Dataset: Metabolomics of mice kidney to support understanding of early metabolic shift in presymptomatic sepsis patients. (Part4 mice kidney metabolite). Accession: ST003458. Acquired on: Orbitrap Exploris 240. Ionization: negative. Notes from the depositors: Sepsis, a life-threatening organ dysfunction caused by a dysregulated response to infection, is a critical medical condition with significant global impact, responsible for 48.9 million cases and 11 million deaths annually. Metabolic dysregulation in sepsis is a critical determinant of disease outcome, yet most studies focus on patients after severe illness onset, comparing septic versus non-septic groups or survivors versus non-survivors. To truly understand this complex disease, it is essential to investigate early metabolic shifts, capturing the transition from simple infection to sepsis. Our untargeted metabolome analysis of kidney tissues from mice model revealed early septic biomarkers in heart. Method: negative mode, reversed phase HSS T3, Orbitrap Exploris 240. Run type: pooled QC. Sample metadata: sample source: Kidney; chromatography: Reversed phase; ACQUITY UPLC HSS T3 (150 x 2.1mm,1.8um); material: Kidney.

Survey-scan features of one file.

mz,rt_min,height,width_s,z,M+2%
113.024,1.14,9.6e5,3,-,-
318.050,1.14,5.8e5,3,-,-
193.035,1.15,1.3e7,4,1,-
271.827,1.15,1.6e6,3,-,-
273.824,1.15,1.6e6,3,-,-
235.850,1.15,1.6e6,3,-,-
191.020,1.15,1.3e6,5,1,9
237.847,1.15,1.0e6,3,-,-
131.035,1.15,9.4e5,3,-,-
103.004,1.15,6.2e5,4,-,-
275.821,1.15,4.9e5,3,-,-
231.932,1.16,2.0e7,7,-,-
187.942,1.16,1.7e7,7,-,-
232.931,1.16,2.2e6,5,1,2
188.942,1.16,1.7e6,7,1,-
157.931,1.16,1.1e6,7,-,-
229.937,1.16,9.8e5,7,-,-
143.952,1.16,9.2e5,5,-,-
185.947,1.16,7.9e5,7,-,-
175.942,1.16,7.2e5,7,-,-
233.930,1.16,5.1e5,7,1,-
189.940,1.16,4.7e5,7,-,-
186.934,1.16,4.5e5,7,-,-
324.094,1.17,2.3e6,3,-,-
195.051,1.18,3.7e7,3,1,1
177.040,1.18,7.7e5,3,-,-
118.051,1.19,3.8e6,3,1,-
124.991,1.19,8.4e5,4,-,-
74.025,1.19,8.0e5,3,-,-
173.104,1.20,5.9e6,3,1,-
175.072,1.20,2.1e6,3,1,-
131.083,1.20,1.6e6,3,1,-
165.041,1.22,2.7e6,5,1,-
245.043,1.22,1.0e6,3,1,-
219.062,1.22,6.9e5,3,1,-
151.077,1.22,6.7e5,3,-,-
385.116,1.23,2.4e6,2,-,-
383.100,1.23,2.2e6,3,1,-
147.049,1.23,1.4e6,3,1,-
323.079,1.23,8.1e5,3,1,-
